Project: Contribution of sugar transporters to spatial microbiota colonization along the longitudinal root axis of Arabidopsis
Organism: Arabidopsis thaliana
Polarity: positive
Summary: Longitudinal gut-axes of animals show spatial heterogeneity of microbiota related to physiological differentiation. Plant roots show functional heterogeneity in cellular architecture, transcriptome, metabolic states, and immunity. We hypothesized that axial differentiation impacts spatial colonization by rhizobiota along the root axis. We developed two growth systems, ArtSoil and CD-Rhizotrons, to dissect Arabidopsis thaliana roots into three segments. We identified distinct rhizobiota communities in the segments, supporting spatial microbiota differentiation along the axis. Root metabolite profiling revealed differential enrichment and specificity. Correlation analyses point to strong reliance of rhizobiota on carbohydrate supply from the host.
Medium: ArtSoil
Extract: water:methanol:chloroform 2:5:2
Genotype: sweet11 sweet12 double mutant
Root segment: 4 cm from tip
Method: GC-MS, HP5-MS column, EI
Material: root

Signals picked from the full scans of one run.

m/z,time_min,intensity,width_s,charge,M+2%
355.1,21.47,1.7e6,2,1,24
221.1,21.47,1.5e6,2,1,13
429.1,21.47,1.2e6,2,1,-
281.0,21.47,1.1e6,2,1,18
207.0,21.47,5.8e5,2,1,12
295.1,21.47,5.7e5,2,1,18
503.2,21.47,4.6e5,2,1,-
341.0,21.47,3.7e5,2,1,22
431.1,21.47,3.6e5,2,1,11
369.1,21.47,3.0e5,2,1,24
267.0,21.47,1.8e5,2,1,18
505.2,21.47,1.7e5,2,1,14
415.1,21.47,1.6e5,2,1,29
401.0,21.47,1.6e5,2,1,27
327.0,21.47,1.2e5,2,1,21
325.0,21.47,8.9e4,2,1,-
339.0,21.47,7.0e4,2,-,-
399.0,21.47,6.4e4,2,1,-
475.0,21.47,4.7e4,2,1,-
489.1,21.47,4.7e4,2,1,-
145.1,21.47,4.6e4,2,-,-
461.0,21.47,4.4e4,2,1,30
577.2,21.47,4.1e4,2,1,-
280.1,21.47,4.0e4,2,-,-
413.1,21.47,3.7e4,2,1,-
206.1,21.47,3.1e4,2,-,-
459.0,21.47,2.9e4,2,1,-
340.0,21.47,2.7e4,2,-,-
535.1,21.47,2.5e4,2,1,-
193.0,21.47,2.2e4,2,1,-
219.1,21.47,2.1e4,2,-,-
487.1,21.47,2.0e4,2,-,-
385.0,21.47,2.0e4,2,1,-
443.1,21.47,1.8e4,2,1,-
473.1,21.47,1.7e4,2,1,-
579.2,21.47,1.8e4,2,1,18
221.1,21.83,4.1e4,2,1,13
295.1,21.83,2.1e4,2,1,20
73.1,21.95,4.4e4,2,-,-
324.2,21.95,2.9e4,2,1,14
361.2,21.95,2.8e4,2,1,15
217.1,21.95,2.7e4,2,1,15
204.1,21.99,8.6e4,2,1,10
355.1,22.15,1.7e6,2,1,24
221.1,22.15,1.5e6,2,1,13
281.0,22.15,1.1e6,2,1,18
147.1,22.15,8.9e5,2,1,8
73.1,22.15,6.2e5,3,1,-
207.0,22.15,6.1e5,3,1,13
295.1,22.15,5.9e5,2,1,18
341.0,22.15,3.7e5,2,1,22
369.1,22.15,3.2e5,2,1,24
267.0,22.15,1.8e5,2,1,18
327.0,22.15,1.2e5,2,1,21
279.1,22.15,8.9e4,2,-,-
265.0,22.15,8.4e4,2,1,-
339.0,22.15,7.3e4,2,1,-
399.0,22.15,6.4e4,2,1,-
205.0,22.15,6.3e4,2,-,-
145.1,22.15,4.8e4,2,-,-
475.1,22.15,4.5e4,2,1,-
461.0,22.15,4.3e4,2,1,-
280.1,22.15,4.3e4,2,-,-
413.1,22.15,3.9e4,2,1,-
133.0,22.15,3.9e4,3,1,-
131.0,22.15,3.6e4,2,-,-
353.1,22.15,3.6e4,2,-,-
206.1,22.15,3.3e4,2,-,-
535.0,22.15,2.5e4,2,1,-
193.0,22.15,2.3e4,3,1,-
487.1,22.15,1.9e4,2,1,-
385.0,22.15,1.7e4,2,1,-
429.1,22.16,1.2e6,2,1,30
503.2,22.16,4.0e5,2,1,-
415.1,22.16,1.6e5,2,1,29
401.0,22.16,1.5e5,2,1,29
505.2,22.16,1.5e5,2,1,14
325.0,22.16,8.4e4,2,1,-
191.0,22.16,5.4e4,3,-,-
489.1,22.16,4.7e4,2,1,-
577.2,22.16,3.7e4,2,1,-
459.0,22.16,2.7e4,2,1,-
219.1,22.16,2.2e4,2,-,-
443.1,22.16,1.9e4,2,1,-
221.1,22.56,3.4e4,2,1,14
295.1,22.56,1.8e4,2,1,20
221.1,22.88,1.3e6,3,1,13
147.1,22.88,7.6e5,3,1,8
207.0,22.88,5.4e5,3,1,13
73.1,22.88,5.2e5,3,1,-
267.0,22.88,1.5e5,3,1,19
327.0,22.88,1.0e5,3,1,21
279.1,22.88,7.3e4,3,-,-
265.0,22.88,6.9e4,3,1,-
325.0,22.88,6.5e4,3,1,-
205.0,22.88,5.3e4,3,-,-
399.0,22.88,5.2e4,3,1,-
191.0,22.88,4.6e4,3,-,-
475.0,22.88,3.9e4,3,1,-
145.1,22.88,3.9e4,3,-,-
